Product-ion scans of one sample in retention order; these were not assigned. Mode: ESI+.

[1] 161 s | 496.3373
strong (>30%): 478.2822 183.9923
medium (5-30%): 451.2631
weak (<5%): 283.1823 436.8098

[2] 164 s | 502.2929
strong (>30%): 484.1455 361.1895
medium (5-30%): 485.2211 441.3101 443.3083 459.3024 269.3182 287.3245

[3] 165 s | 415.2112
strong (>30%): 118.9654 326.9552
medium (5-30%): 133.0661 397.1643 341.0635 173.0997 295.0454 357.2682 127.0052 277.0418 177.0523
weak (<5%): 371.3379 344.9034 355.1353 221.1100 259.0150 156.1095 346.9543 279.0858 353.8148 405.7350

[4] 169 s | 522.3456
strong (>30%): 504.3112 183.9751
medium (5-30%): 185.0797 185.9667 461.3127
weak (<5%): 502.4623 506.3180

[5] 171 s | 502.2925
strong (>30%): 484.1292 361.1803
medium (5-30%): 485.2726 441.3114 443.3278 269.2462 287.2486 459.2742
weak (<5%): 404.2450 440.7524 444.1466

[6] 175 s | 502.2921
strong (>30%): 484.1054 361.2416 485.1688
medium (5-30%): 441.2216 443.2227 459.2618
weak (<5%): 287.3228 269.2099 466.3217 330.2986

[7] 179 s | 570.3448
strong (>30%): 552.2588 184.0033
medium (5-30%): 509.1397 553.1442 185.0763
weak (<5%): 186.0755 227.2683 371.1800

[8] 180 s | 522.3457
strong (>30%): 504.2760 183.9667
medium (5-30%): 185.0950 185.9758
weak (<5%): 502.4928 461.2879

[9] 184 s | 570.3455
strong (>30%): 552.3548
medium (5-30%): 183.9884 553.2554 509.1606 184.9563
weak (<5%): 185.9396 551.7962 385.0880 550.3461

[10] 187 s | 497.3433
strong (>30%): 479.3122 183.9913
medium (5-30%): 185.0263
weak (<5%): 452.0896

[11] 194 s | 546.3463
strong (>30%): 528.3636 529.2336 184.0353
medium (5-30%): 185.0131 185.9931
weak (<5%): 485.2484 527.8374 526.2896

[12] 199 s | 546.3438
strong (>30%): 528.2862 529.1422 183.9723
medium (5-30%): 184.9861
weak (<5%): 186.0148

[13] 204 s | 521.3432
strong (>30%): 503.2933 183.9843
medium (5-30%): 185.0176
weak (<5%): 502.3068

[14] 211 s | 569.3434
strong (>30%): 551.2897
medium (5-30%): 183.9873 550.3187 184.9704

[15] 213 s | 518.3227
strong (>30%): 459.2213 500.2753
medium (5-30%): 183.9741
weak (<5%): 472.2437

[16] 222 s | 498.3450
strong (>30%): 480.3088
medium (5-30%): 184.0063 184.9960 186.0840
weak (<5%): 437.3277 478.2550 481.3089 479.7164

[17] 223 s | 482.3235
strong (>30%): 464.2055 341.3676 465.2570
medium (5-30%): 184.0869
weak (<5%): 437.2938 170.1214 297.2102 422.8548

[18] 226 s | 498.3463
strong (>30%): 480.2936
medium (5-30%): 183.9768 184.9816 185.9579
weak (<5%): 478.2934 481.1922 437.0820

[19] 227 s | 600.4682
strong (>30%): 415.1758 583.1398
medium (5-30%): 542.2137
weak (<5%): 327.1760 176.9989 221.0909 264.9994 414.6549

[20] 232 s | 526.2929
strong (>30%): 508.1626 509.1985 385.3046
medium (5-30%): 465.2809 311.3210
weak (<5%): 180.9335 481.4053 480.3140 293.1545 482.9040 507.2171

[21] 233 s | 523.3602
strong (>30%): 505.3185 183.9829
medium (5-30%): 185.0197

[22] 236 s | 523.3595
strong (>30%): 505.3342 183.9769
medium (5-30%): 185.0647

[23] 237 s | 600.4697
strong (>30%): 415.1536 583.0820 542.3225
medium (5-30%): 177.0979
weak (<5%): 327.1677 518.3425 582.2263 221.1469 553.9224 397.1346

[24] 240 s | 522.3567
strong (>30%): 504.3173 183.9499 503.3017
weak (<5%): 184.9505

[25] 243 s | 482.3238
strong (>30%): 464.1647 341.2378
medium (5-30%): 465.1056 184.0534 421.2595
weak (<5%): 422.7220

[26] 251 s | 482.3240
strong (>30%): 464.1617 341.2381
medium (5-30%): 465.2374
weak (<5%): 421.1516 422.8195

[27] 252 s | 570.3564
strong (>30%): 552.3320 553.2251
medium (5-30%): 183.9871 371.0971
weak (<5%): 385.1420

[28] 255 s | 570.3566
strong (>30%): 552.3312 553.2352 183.9681
medium (5-30%): 371.3237
weak (<5%): 385.2737 339.2780

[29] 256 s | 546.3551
strong (>30%): 528.2823 183.9658
medium (5-30%): 529.3299 487.3638

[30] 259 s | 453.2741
strong (>30%): 436.1153 313.2066 396.0354
medium (5-30%): 338.1502
weak (<5%): 393.2159 395.0410

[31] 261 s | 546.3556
strong (>30%): 528.3102
medium (5-30%): 184.0147 529.1859
weak (<5%): 487.2006

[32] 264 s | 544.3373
strong (>30%): 485.2147 526.3037
medium (5-30%): 183.9769
weak (<5%): 527.2090 499.4780

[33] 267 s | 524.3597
strong (>30%): 506.3544 183.9646
medium (5-30%): 463.2106 479.2994 185.9672 185.0194
weak (<5%): 504.3694

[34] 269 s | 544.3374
strong (>30%): 485.2001 526.2795
medium (5-30%): 184.0993
weak (<5%): 527.3492

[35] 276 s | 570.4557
strong (>30%): 553.2152
medium (5-30%): 371.1423 552.3484
weak (<5%): 465.4654 509.3802

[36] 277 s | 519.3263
strong (>30%): 460.1864 281.0940 503.0122
medium (5-30%): 459.2867 451.1324 501.1424
weak (<5%): 251.0886 444.3150 377.2694 319.2262 216.9616 502.2224 175.1422

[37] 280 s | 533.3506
strong (>30%): 320.1552 516.3450 475.0815 465.2988 319.0292 464.6703 413.2390 325.2311 514.9547 474.2275 245.0726
medium (5-30%): 341.1871 473.4703 365.4427 403.4065 428.3139 412.3197 460.3078 216.9472 237.2242 418.5043 523.5854 225.0447 242.8182 339.2727 381.2727 524.8182 223.1818 487.4546 489.2727 279.0000 133.0909 466.3636 373.2727 407.1818

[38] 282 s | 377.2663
strong (>30%): 195.0659
medium (5-30%): 359.3048 132.9347 362.2937 88.9964 177.1302 318.1859
weak (<5%): 151.0907 319.2797 363.2831 345.3084 361.2252 147.1286 288.9603 341.9542

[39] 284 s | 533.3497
strong (>30%): 319.1548 320.1542 515.0062 465.2946 524.3750 516.2392
medium (5-30%): 515.6047 474.8934 474.2849 489.7416 487.2905 412.2751 488.0448 466.2635 235.0854 444.4946 237.1759 309.0949 390.4071 357.1424 417.1235 470.2364 426.3183 231.0362
weak (<5%): 279.0000 409.0909 512.7273 222.0909 399.1818 451.0909 215.2727 139.0909 404.0909 453.0000 202.0000 414.9091

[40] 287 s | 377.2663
strong (>30%): 195.0910 359.2201
medium (5-30%): 133.0706 317.0670 319.1306 177.0976 89.0581 265.1838 345.2289 330.9959 190.9994 245.2783
weak (<5%): 318.2845 221.0066 220.1818 281.2299 127.0390 297.3176 363.2383 362.4091 289.1356

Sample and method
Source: Mus musculus
MS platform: LTQ-FT Thermo Scientific
Material: hepatocyte lipid droplets
Genotype: wild type
Treatment: fasted, normal chow diet
Method: TG positive mode LC-MS, LTQ ion trap
Title: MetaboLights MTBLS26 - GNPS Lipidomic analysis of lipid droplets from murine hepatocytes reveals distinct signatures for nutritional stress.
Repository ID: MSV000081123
